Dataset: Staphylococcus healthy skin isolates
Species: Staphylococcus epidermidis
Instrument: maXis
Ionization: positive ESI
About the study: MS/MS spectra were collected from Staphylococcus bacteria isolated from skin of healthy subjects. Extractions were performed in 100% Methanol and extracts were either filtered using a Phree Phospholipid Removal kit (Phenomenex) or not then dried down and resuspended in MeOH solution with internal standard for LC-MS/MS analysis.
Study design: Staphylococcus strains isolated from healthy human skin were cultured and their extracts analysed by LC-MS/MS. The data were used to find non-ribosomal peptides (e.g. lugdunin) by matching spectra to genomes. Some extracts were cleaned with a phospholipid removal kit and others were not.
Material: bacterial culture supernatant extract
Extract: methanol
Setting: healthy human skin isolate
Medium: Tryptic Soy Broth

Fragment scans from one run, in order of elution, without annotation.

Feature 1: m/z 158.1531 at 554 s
1) 102.091=8
2) 158.154=100

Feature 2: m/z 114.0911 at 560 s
1) 114.027=11
2) 114.072=28
3) 114.091=100

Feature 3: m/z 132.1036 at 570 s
1) 86.099=52
2) 87.100=10
3) 103.939=9
4) 121.961=31
5) 123.962=7
6) 132.103=100

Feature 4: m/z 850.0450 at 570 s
1) 285.012=35
2) 299.062=51
3) 355.068=100
4) 356.077=22
5) 359.028=25
6) 371.097=49
7) 372.102=21
8) 429.079=17
9) 445.119=32
10) 808.006=27

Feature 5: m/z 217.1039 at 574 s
1) 159.967=6
2) 171.948=10
3) 174.901=5
4) 177.914=5
5) 199.080=17
6) 215.105=14
7) 217.106=100

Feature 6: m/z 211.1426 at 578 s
1) 183.136=68
2) 193.088=100
3) 194.153=38

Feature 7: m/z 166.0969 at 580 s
1) 114.967=8
2) 124.085=26
3) 150.019=15
4) 150.055=12
5) 166.095=100

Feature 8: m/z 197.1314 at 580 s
1) 112.052=100
2) 143.977=67
3) 154.073=67

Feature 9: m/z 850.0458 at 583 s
1) 255.155=22
2) 277.223=23
3) 319.936=22
4) 331.729=26
5) 351.968=23
6) 356.079=44
7) 630.981=22
8) 675.957=34
9) 808.014=100
10) 850.043=25

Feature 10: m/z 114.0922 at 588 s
1) 96.080=7
2) 114.093=100

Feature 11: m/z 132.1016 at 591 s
1) 84.078=10
2) 86.091=10
3) 121.964=25
4) 132.099=100

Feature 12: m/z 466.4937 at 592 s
1) 197.125=15
2) 228.223=18
3) 235.111=22
4) 267.102=10
5) 270.140=9
6) 313.116=18
7) 408.129=11
8) 411.938=16
9) 450.154=13
10) 466.491=100

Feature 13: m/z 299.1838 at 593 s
1) 80.946=18
2) 222.052=7
3) 239.130=18
4) 253.122=5
5) 299.181=100

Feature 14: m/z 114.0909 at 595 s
1) 114.011=10
2) 114.091=100
3) 114.138=4

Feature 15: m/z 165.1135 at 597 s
1) 84.083=11
2) 84.960=11
3) 115.953=14
4) 115.965=13
5) 120.081=11
6) 124.087=28
7) 142.956=9
8) 143.976=9
9) 165.111=100

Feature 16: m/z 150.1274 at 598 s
1) 80.931=21
2) 105.962=37
3) 107.956=17
4) 110.005=17
5) 113.952=19
6) 118.957=5
7) 127.985=24
8) 139.961=9
9) 146.020=24
10) 150.128=100

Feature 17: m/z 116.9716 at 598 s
1) 84.937=40
2) 92.949=56
3) 94.944=59
4) 98.934=13
5) 107.945=24
6) 116.973=100
